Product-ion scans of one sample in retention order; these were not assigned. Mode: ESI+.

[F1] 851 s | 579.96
high [20-100%]:
579.96 / 580.16 / 295.60
mid [5-20%]:
282.56 / 173.54 / 313.63 / 296.59 / 324.65 / 323.66 / 310.62

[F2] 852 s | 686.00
high [20-100%]:
686.00 / 645.91 / 611.89 / 173.54 / 612.90
mid [5-20%]:
626.93 / 567.86 / 653.94 / 535.80 / 355.42

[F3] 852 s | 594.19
high [20-100%]:
310.62 / 594.19 / 327.66 / 309.63 / 173.54 / 311.62
mid [5-20%]:
338.68 / 282.56 / 311.44 / 281.57

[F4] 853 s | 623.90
high [20-100%]:
623.91 / 545.80 / 605.88 / 546.80
mid [5-20%]:
573.82 / 606.88 / 574.82 / 564.83
low [0-5%]:
535.80 / 503.74

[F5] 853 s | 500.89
high [20-100%]:
482.94 / 284.58 / 500.96 / 483.94 / 266.55
mid [5-20%]:
95.18 / 433.76 / 173.55 / 83.17 / 81.15

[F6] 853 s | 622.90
high [20-100%]:
545.80 / 605.88 / 573.82
mid [5-20%]:
535.80 / 563.82
low [0-5%]:
564.83 / 622.90 / 503.74 / 459.67 / 591.85

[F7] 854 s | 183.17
high [20-100%]:
142.12 / 173.54 / 119.09 / 155.14 / 114.08 / 59.99
mid [5-20%]:
132.11 / 183.19 / 183.17 / 57.00

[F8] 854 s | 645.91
high [20-100%]:
645.91
mid [5-20%]:
585.83 / 613.85 / 586.83 / 173.54
low [0-5%]:
614.85 / 627.88 / 537.76 / 89.15 / 133.22

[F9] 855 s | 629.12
high [20-100%]:
415.67 / 89.15 / 133.22 / 629.12 / 173.54 / 629.00 / 177.29 / 416.67
mid [5-20%]:
265.46 / 130.22

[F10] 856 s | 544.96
high [20-100%]:
277.49 / 309.55 / 291.52 / 109.21 / 310.55 / 173.55 / 203.33 / 278.50 / 95.18
mid [5-20%]:
187.32

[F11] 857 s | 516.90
high [20-100%]:
481.83 / 313.58 / 243.36 / 482.83 / 123.20 / 187.28
mid [5-20%]:
95.18 / 81.15 / 314.59 / 141.23

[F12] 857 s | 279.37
high [20-100%]:
279.37 / 219.27
mid [5-20%]:
201.25
low [0-5%]:
173.54 / 167.26 / 220.28 / 173.55 / 279.49

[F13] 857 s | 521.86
high [20-100%]:
521.86
mid [5-20%]:
521.90 / 209.29
low [0-5%]:
173.54 / 146.85 / 127.20 / 109.21 / 146.83 / 165.29 / 95.18

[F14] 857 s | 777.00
high [20-100%]:
355.42 / 299.36 / 356.42 / 371.47 / 285.29 / 359.38 / 357.42 / 223.28 / 372.47 / 300.36

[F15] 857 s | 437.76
high [20-100%]:
239.39 / 437.76 / 89.15 / 133.22
mid [5-20%]:
177.29 / 421.77 / 173.55
low [0-5%]:
195.32 / 151.25

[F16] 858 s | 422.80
high [20-100%]:
71.16 / 195.32 / 405.76 / 85.19 / 89.15 / 271.53 / 133.22 / 103.18 / 97.20 / 69.14

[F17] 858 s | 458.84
high [20-100%]:
175.27 / 143.21 / 111.19 / 173.54 / 157.24 / 269.48 / 319.58
mid [5-20%]:
69.14 / 109.21 / 393.73

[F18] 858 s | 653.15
high [20-100%]:
309.59 / 173.54 / 566.85 / 310.59
mid [5-20%]:
653.06 / 562.09 / 89.15 / 81.15 / 133.22 / 282.56

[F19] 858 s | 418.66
high [20-100%]:
201.31 / 401.61 / 129.18 / 111.15 / 183.28 / 127.20 / 147.21 / 418.71
mid [5-20%]:
101.16 / 329.49

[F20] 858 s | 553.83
high [20-100%]:
553.83 / 553.92
low [0-5%]:
173.54 / 509.79 / 477.74 / 89.15 / 535.80 / 536.81 / 95.18 / 109.21

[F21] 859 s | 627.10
high [20-100%]:
283.54 / 173.54 / 284.55
mid [5-20%]:
610.06 / 89.15 / 95.18
low [0-5%]:
627.11 / 123.24 / 121.22 / 133.22

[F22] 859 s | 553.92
high [20-100%]:
553.83 / 553.92
mid [5-20%]:
89.15
low [0-5%]:
133.22 / 477.74 / 81.15 / 327.53 / 535.80 / 109.21 / 95.18

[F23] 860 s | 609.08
high [20-100%]:
309.59 / 310.59
mid [5-20%]:
564.11 / 173.54 / 609.07 / 592.04 / 310.62 / 173.55 / 89.15 / 133.22

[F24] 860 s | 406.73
high [20-100%]:
406.73 / 360.68 / 227.43 / 375.66 / 173.54
mid [5-20%]:
347.64 / 71.16 / 291.52 / 89.15 / 195.32

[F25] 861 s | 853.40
high [20-100%]:
593.09 / 592.09 / 313.58 / 353.62 / 314.59 / 279.51
mid [5-20%]:
354.62 / 153.28 / 183.32 / 280.51

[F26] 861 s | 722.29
high [20-100%]:
722.29 / 397.67
mid [5-20%]:
398.67 / 173.54
low [0-5%]:
722.23 / 438.74 / 347.64 / 141.37 / 288.46 / 139.64

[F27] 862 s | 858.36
high [20-100%]:
632.12 / 633.12 / 319.54 / 173.55
mid [5-20%]:
858.36 / 393.65 / 824.28 / 320.54 / 173.54 / 806.25

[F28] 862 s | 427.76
high [20-100%]:
427.76 / 173.54
mid [5-20%]:
361.67 / 109.21 / 427.73 / 345.62 / 107.19 / 319.62 / 309.59 / 123.24

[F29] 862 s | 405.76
high [20-100%]:
283.54 / 71.16 / 85.19
mid [5-20%]:
360.68 / 103.18 / 405.70 / 89.15 / 227.43 / 373.64 / 173.54

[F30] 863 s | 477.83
high [20-100%]:
477.83 / 283.54 / 310.59 / 173.54 / 309.59
mid [5-20%]:
445.77 / 95.18 / 284.55 / 477.79 / 429.73

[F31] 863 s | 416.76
high [20-100%]:
210.39 / 287.49 / 304.53 / 360.65
mid [5-20%]:
219.39 / 416.77 / 133.20 / 305.53 / 147.23 / 288.49

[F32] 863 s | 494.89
high [20-100%]:
283.54 / 284.55
mid [5-20%]:
173.54
low [0-5%]:
495.06 / 477.85

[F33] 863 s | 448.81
high [20-100%]:
201.31 / 231.35
mid [5-20%]:
143.21 / 169.25 / 111.19 / 89.15 / 125.18 / 448.79 / 257.50 / 202.32

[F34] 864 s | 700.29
high [20-100%]:
105.11 / 700.29 / 429.73
mid [5-20%]:
85.19 / 97.20 / 83.17 / 111.23 / 357.64 / 173.54 / 89.09

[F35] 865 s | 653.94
high [20-100%]:
653.94 / 566.85 / 567.85 / 173.54 / 551.81 / 565.84
mid [5-20%]:
479.72 / 507.78 / 593.86 / 341.61

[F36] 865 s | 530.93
high [20-100%]:
311.57 / 495.86 / 309.55 / 259.41 / 277.49 / 496.86 / 125.22
mid [5-20%]:
97.20 / 203.33 / 312.57

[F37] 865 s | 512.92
high [20-100%]:
327.53 / 89.15 / 133.22 / 177.29
mid [5-20%]:
328.53 / 512.92 / 173.55 / 283.46 / 134.22 / 239.39

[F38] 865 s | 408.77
high [20-100%]:
195.32 / 89.15 / 133.22
mid [5-20%]:
196.32 / 173.54 / 177.29
low [0-5%]:
151.25 / 107.18 / 391.73 / 197.39

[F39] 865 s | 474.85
high [20-100%]:
231.39 / 245.42 / 273.48 / 189.30 / 443.78 / 287.51 / 259.45 / 217.36 / 135.25 / 153.28

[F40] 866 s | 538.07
high [20-100%]:
282.56 / 299.60 / 281.57 / 283.56 / 538.07
mid [5-20%]:
300.61

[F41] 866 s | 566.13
high [20-100%]:
282.56 / 310.62 / 566.13 / 309.63 / 281.57 / 327.66 / 299.60 / 283.56 / 311.62
mid [5-20%]:
300.61

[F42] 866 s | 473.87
high [20-100%]:
217.36 / 189.30 / 287.51 / 443.78 / 231.39 / 139.25 / 121.22 / 273.48 / 173.54 / 457.81

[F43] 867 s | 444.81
high [20-100%]:
199.33 / 109.21
mid [5-20%]:
173.54 / 173.55 / 406.73 / 95.18 / 121.22 / 244.23 / 336.23 / 91.83

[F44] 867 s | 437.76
high [20-100%]:
239.39 / 89.15 / 133.22
mid [5-20%]:
437.76 / 177.29 / 421.77
low [0-5%]:
195.32 / 151.25 / 173.54

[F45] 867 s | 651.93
high [20-100%]:
651.93 / 564.83 / 565.84
mid [5-20%]:
491.73 / 492.74 / 591.85 / 577.82 / 505.76
low [0-5%]:
549.80 / 173.54

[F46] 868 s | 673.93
high [20-100%]:
673.93 / 89.15 / 173.55
mid [5-20%]:
133.22 / 173.54 / 598.78 / 614.86 / 586.84 / 459.74 / 674.14

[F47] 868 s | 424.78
high [20-100%]:
239.39 / 89.15 / 133.22 / 343.47
mid [5-20%]:
173.54 / 195.32 / 384.54 / 407.74 / 240.39 / 130.22

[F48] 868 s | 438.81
high [20-100%]:
239.39 / 89.15 / 240.39 / 133.22
mid [5-20%]:
173.54 / 357.50 / 134.22 / 423.75 / 109.21 / 177.29

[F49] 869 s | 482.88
high [20-100%]:
283.46 / 89.15 / 133.22
mid [5-20%]:
177.29 / 284.46 / 130.22 / 465.84 / 173.54
low [0-5%]:
195.32 / 482.88

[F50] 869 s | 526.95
high [20-100%]:
327.53 / 133.22 / 89.15 / 177.29 / 328.53
mid [5-20%]:
526.95 / 173.54 / 509.91
low [0-5%]:
134.22 / 283.46

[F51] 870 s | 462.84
high [20-100%]:
229.37 / 297.57
mid [5-20%]:
259.41 / 173.54 / 230.38 / 203.33
low [0-5%]:
73.14 / 152.22 / 173.55 / 215.34

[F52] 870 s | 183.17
high [20-100%]:
119.09 / 142.12 / 114.08 / 101.06 / 59.99
mid [5-20%]:
142.10 / 132.10 / 155.14 / 57.00 / 73.01

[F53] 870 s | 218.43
high [20-100%]:
218.43
mid [5-20%]:
173.54 / 88.16 / 200.40 / 106.19
low [0-5%]:
70.13 / 57.13 / 102.19 / 177.13 / 97.88

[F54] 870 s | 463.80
high [20-100%]:
463.80 / 173.54
mid [5-20%]:
229.37 / 230.37 / 298.58 / 185.34 / 124.12 / 463.83 / 427.15 / 367.74

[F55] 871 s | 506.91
high [20-100%]:
215.34
mid [5-20%]:
289.45 / 216.35 / 173.54 / 291.48
low [0-5%]:
290.46 / 201.31 / 83.17 / 109.21 / 173.55

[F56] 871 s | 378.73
high [20-100%]:
71.16 / 85.19 / 89.15 / 173.54 / 151.25 / 285.56
mid [5-20%]:
361.69 / 227.46 / 117.21 / 133.22

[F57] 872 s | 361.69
high [20-100%]:
71.16 / 85.19
mid [5-20%]:
173.54 / 117.21 / 285.56
low [0-5%]:
72.16 / 99.22 / 83.17 / 86.19 / 97.20

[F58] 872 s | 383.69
high [20-100%]:
383.69 / 338.68
mid [5-20%]:
173.55 / 100.17 / 99.19
low [0-5%]:
173.54 / 343.47 / 215.34 / 117.21 / 321.63

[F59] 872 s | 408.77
high [20-100%]:
195.32 / 89.15 / 196.32 / 133.22
mid [5-20%]:
239.39 / 134.22 / 173.54 / 146.86 / 146.85 / 177.29

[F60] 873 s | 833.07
high [20-100%]:
592.08 / 313.58 / 355.42 / 173.54 / 356.42 / 357.42 / 299.36 / 173.55 / 353.62 / 279.51

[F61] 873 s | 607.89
high [20-100%]:
607.89 / 547.81
mid [5-20%]:
548.82
low [0-5%]:
461.69 / 460.68 / 575.84 / 579.87 / 519.75 / 608.01 / 459.67

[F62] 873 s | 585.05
high [20-100%]:
371.60 / 89.15 / 133.22 / 173.54 / 372.60 / 177.29 / 585.05
mid [5-20%]:
130.22 / 283.46 / 221.36

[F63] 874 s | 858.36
high [20-100%]:
633.12 / 632.12 / 173.55 / 319.54 / 858.36
mid [5-20%]:
173.54 / 320.54 / 393.65 / 353.62 / 394.65

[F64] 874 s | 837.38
high [20-100%]:
313.58 / 314.59 / 337.61 / 577.08 / 507.91
mid [5-20%]:
338.61 / 539.83 / 576.07 / 109.21 / 146.85

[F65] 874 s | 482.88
high [20-100%]:
283.46 / 89.15 / 133.22
mid [5-20%]:
177.29 / 284.46 / 173.54 / 465.84 / 130.22
low [0-5%]:
482.88 / 195.32

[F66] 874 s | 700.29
high [20-100%]:
105.11
mid [5-20%]:
85.19 / 97.20 / 173.54 / 430.74 / 83.17 / 106.11 / 107.10 / 429.73 / 111.23

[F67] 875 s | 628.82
high [20-100%]:
355.42 / 371.47 / 223.28 / 299.36 / 356.42 / 285.29 / 372.47 / 114.19 / 359.38
mid [5-20%]:
225.27

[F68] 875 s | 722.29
high [20-100%]:
722.30 / 397.67 / 173.55
mid [5-20%]:
398.68 / 722.36 / 461.49 / 204.40
low [0-5%]:
189.03 / 155.19 / 131.69

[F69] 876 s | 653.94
high [20-100%]:
653.94 / 635.92 / 636.92 / 173.54
mid [5-20%]:
575.84 / 341.61 / 603.86 / 588.82 / 560.80 / 576.84

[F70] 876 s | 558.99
high [20-100%]:
309.55 / 277.49 / 173.54 / 81.15 / 173.55 / 109.21 / 259.46 / 310.55 / 291.52 / 89.15

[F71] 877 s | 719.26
high [20-100%]:
510.99 / 529.02 / 512.00 / 530.03
mid [5-20%]:
284.58 / 266.55 / 244.47 / 492.97
low [0-5%]:
285.58 / 493.97

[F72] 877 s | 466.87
high [20-100%]:
89.15 / 449.83 / 133.22 / 239.39 / 450.83 / 71.16
mid [5-20%]:
85.19 / 177.29 / 173.54 / 95.18

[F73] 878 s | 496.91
high [20-100%]:
283.46 / 89.15 / 133.22 / 284.46 / 173.54 / 177.29
mid [5-20%]:
327.53 / 90.15 / 134.22 / 195.32

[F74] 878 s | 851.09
high [20-100%]:
592.09 / 313.58 / 353.62
mid [5-20%]:
355.42 / 173.54 / 279.51 / 299.36 / 356.42 / 285.29 / 357.42

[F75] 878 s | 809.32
high [20-100%]:
741.26 / 742.27 / 173.54
mid [5-20%]:
809.33
low [0-5%]:
717.21 / 537.14 / 669.22 / 242.00 / 190.23 / 167.43

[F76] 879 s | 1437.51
high [20-100%]:
173.54 / 510.99 / 512.00 / 529.02 / 530.03
mid [5-20%]:
284.58 / 266.55 / 884.48 / 504.83 / 694.46

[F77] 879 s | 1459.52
high [20-100%]:
742.27 / 741.26 / 173.54
mid [5-20%]:
743.27 / 173.55
low [0-5%]:
173.56 / 173.53

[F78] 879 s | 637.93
high [20-100%]:
637.93 / 545.80 / 605.88 / 546.80
mid [5-20%]:
606.88 / 573.82 / 173.55 / 173.54 / 574.82 / 563.82

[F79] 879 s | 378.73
high [20-100%]:
151.25 / 89.15 / 361.69 / 71.16 / 133.22
mid [5-20%]:
85.19 / 195.32 / 362.70 / 338.68 / 250.33

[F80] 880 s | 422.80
high [20-100%]:
89.15 / 405.76 / 195.32 / 376.67 / 133.22 / 173.54 / 422.72 / 404.70 / 71.16 / 406.76

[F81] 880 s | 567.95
high [20-100%]:
567.95
mid [5-20%]:
568.14 / 173.54 / 283.56 / 282.56 / 311.62 / 310.62 / 312.63 / 538.07
low [0-5%]:
89.15

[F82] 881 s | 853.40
high [20-100%]:
593.09 / 592.08 / 313.58 / 173.54 / 355.42 / 356.42 / 357.42 / 353.62 / 279.51 / 314.59

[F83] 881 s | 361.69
high [20-100%]:
89.15 / 71.16 / 151.25 / 173.54 / 133.22 / 85.19 / 173.55
mid [5-20%]:
130.22 / 361.69 / 105.81

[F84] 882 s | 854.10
high [20-100%]:
593.09 / 592.08 / 313.58 / 594.09 / 314.59
mid [5-20%]:
357.42 / 353.62 / 355.42 / 354.62 / 356.42

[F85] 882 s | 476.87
high [20-100%]:
257.43 / 243.40 / 173.54
mid [5-20%]:
273.44 / 287.47 / 258.43 / 217.36 / 201.08 / 98.01 / 330.50

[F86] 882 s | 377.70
high [20-100%]:
89.15 / 151.25 / 133.22 / 195.32 / 361.69 / 71.16
mid [5-20%]:
173.55 / 85.19 / 87.13 / 377.66

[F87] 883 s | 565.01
high [20-100%]:
282.56 / 310.62 / 281.57 / 299.60 / 327.66 / 309.63
mid [5-20%]:
173.54 / 229.37
low [0-5%]:
548.10

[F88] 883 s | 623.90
high [20-100%]:
623.91 / 173.54 / 564.83 / 89.15
mid [5-20%]:
537.85 / 565.84 / 133.22 / 608.00 / 467.70 / 109.21

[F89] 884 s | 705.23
high [20-100%]:
510.99 / 529.02 / 512.00 / 530.03 / 284.58
mid [5-20%]:
266.55 / 244.47 / 492.97 / 173.54 / 687.20

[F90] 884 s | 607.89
high [20-100%]:
607.89 / 547.81 / 548.82
mid [5-20%]:
173.54 / 461.69
low [0-5%]:
537.85 / 323.66 / 467.70 / 460.68 / 310.62

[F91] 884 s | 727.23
high [20-100%]:
727.23 / 551.03
mid [5-20%]:
552.03 / 173.54 / 173.55
low [0-5%]:
727.16 / 461.69 / 109.21 / 92.08 / 404.84

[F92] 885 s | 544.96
high [20-100%]:
309.55 / 277.49 / 310.55 / 278.50
mid [5-20%]:
155.26 / 173.54 / 291.52 / 95.18 / 109.21 / 81.15

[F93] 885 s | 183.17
high [20-100%]:
119.09 / 142.12 / 114.08 / 101.06 / 59.99
mid [5-20%]:
155.14 / 57.00 / 132.11 / 142.10 / 91.04

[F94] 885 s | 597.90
high [20-100%]:
597.90 / 173.55
mid [5-20%]:
463.67 / 566.85 / 550.80 / 173.54 / 449.64 / 565.84 / 109.21 / 464.68

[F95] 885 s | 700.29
high [20-100%]:
105.11
mid [5-20%]:
85.19 / 430.74 / 97.20 / 429.73 / 106.11 / 83.17 / 107.10 / 111.23 / 146.17

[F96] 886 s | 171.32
high [20-100%]:
171.32 / 72.12 / 89.16 / 130.29
mid [5-20%]:
55.11 / 83.17 / 146.85 / 146.84 / 100.21
low [0-5%]:
84.57

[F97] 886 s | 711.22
high [20-100%]:
711.23 / 173.54 / 535.02
mid [5-20%]:
536.02 / 711.29 / 711.14 / 226.59 / 203.61 / 205.54
low [0-5%]:
328.64

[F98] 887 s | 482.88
high [20-100%]:
283.46 / 89.15 / 133.22
mid [5-20%]:
177.29 / 284.46 / 482.88 / 130.22
low [0-5%]:
465.84 / 239.39 / 134.22

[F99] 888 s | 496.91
high [20-100%]:
283.46 / 89.15 / 133.22
mid [5-20%]:
177.29 / 284.46 / 173.54 / 496.91 / 479.87
low [0-5%]:
239.39 / 195.32

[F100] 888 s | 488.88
high [20-100%]:
203.33 / 245.42
mid [5-20%]:
231.39 / 125.22 / 259.45 / 173.54 / 273.48 / 457.81 / 204.33 / 287.51

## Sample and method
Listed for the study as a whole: Synechococcus, environmental samples
Mass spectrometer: Orbitrap ID-X
Preparation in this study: Solid-phase extraction (PPL) of marine DOM and algal extracts; LC-MS/MS on Orbitrap ID-X, positive mode, data-dependent MS2.
Sample: extract: PPL solid-phase extraction; method: Orbitrap ID-X, positive mode, MS2
Study: DOM Interlab-LCMS 2021 - lab13
Accession: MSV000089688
